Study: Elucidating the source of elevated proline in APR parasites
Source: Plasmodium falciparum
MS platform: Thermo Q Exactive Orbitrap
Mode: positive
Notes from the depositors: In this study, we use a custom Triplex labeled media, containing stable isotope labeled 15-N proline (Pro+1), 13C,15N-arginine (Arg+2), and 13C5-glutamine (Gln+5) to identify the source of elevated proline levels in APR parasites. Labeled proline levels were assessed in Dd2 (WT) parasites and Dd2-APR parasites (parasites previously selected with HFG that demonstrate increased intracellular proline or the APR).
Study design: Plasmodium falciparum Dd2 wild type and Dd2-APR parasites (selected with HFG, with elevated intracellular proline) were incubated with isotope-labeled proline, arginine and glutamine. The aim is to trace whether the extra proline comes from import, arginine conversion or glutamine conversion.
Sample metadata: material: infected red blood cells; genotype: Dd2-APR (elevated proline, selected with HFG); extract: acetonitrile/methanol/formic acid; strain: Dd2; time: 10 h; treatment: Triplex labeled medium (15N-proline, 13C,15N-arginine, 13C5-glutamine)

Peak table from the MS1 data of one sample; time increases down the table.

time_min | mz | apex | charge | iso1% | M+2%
1.89 | 181.159 | 5.8e5 | - | - | -
1.89 | 153.091 | 4.9e5 | - | - | -
1.89 | 180.175 | 4.7e5 | - | - | -
1.89 | 272.223 | 3.9e5 | - | - | -
1.89 | 270.243 | 3.8e5 | - | - | -
1.89 | 417.338 | 3.6e5 | - | - | -
1.89 | 237.149 | 3.6e5 | - | - | -
1.89 | 165.164 | 3.4e5 | - | - | -
1.89 | 272.259 | 3.0e5 | - | - | -
1.89 | 512.417 | 2.9e5 | - | - | -
1.89 | 322.275 | 2.8e5 | - | - | -
1.89 | 225.185 | 2.8e5 | - | - | -
1.89 | 89.060 | 2.7e5 | - | - | -
1.89 | 340.322 | 2.6e5 | - | - | -
1.89 | 372.348 | 2.5e5 | - | - | -
1.89 | 317.212 | 2.4e5 | - | - | -
1.89 | 540.236 | 2.4e5 | - | - | -
1.89 | 229.194 | 2.2e5 | - | - | -
1.89 | 183.175 | 2.1e5 | - | - | -
1.89 | 194.082 | 2.1e5 | - | - | -
1.89 | 299.270 | 2.0e5 | - | - | -
1.89 | 208.061 | 1.8e5 | - | - | -
1.89 | 161.097 | 1.8e5 | - | - | -
1.90 | 161.133 | 1.2e6 | - | - | -
1.90 | 123.117 | 7.7e5 | - | - | -
1.90 | 151.149 | 7.5e5 | - | - | -
1.90 | 135.117 | 7.1e5 | - | - | -
1.90 | 111.081 | 6.3e5 | - | - | -
1.90 | 651.536 | 6.3e5 | - | - | -
1.90 | 152.071 | 5.7e5 | - | - | -
1.90 | 258.207 | 5.3e5 | - | - | -
1.90 | 245.139 | 5.2e5 | - | - | -
1.90 | 240.196 | 4.7e5 | - | - | -
1.90 | 652.539 | 4.4e5 | - | - | -
1.90 | 308.295 | 4.4e5 | - | - | -
1.90 | 280.264 | 4.0e5 | - | - | -
1.90 | 655.316 | 3.9e5 | - | - | -
1.90 | 139.112 | 3.7e5 | - | - | -
1.90 | 245.175 | 3.5e5 | - | - | -
1.90 | 296.259 | 3.4e5 | - | - | -
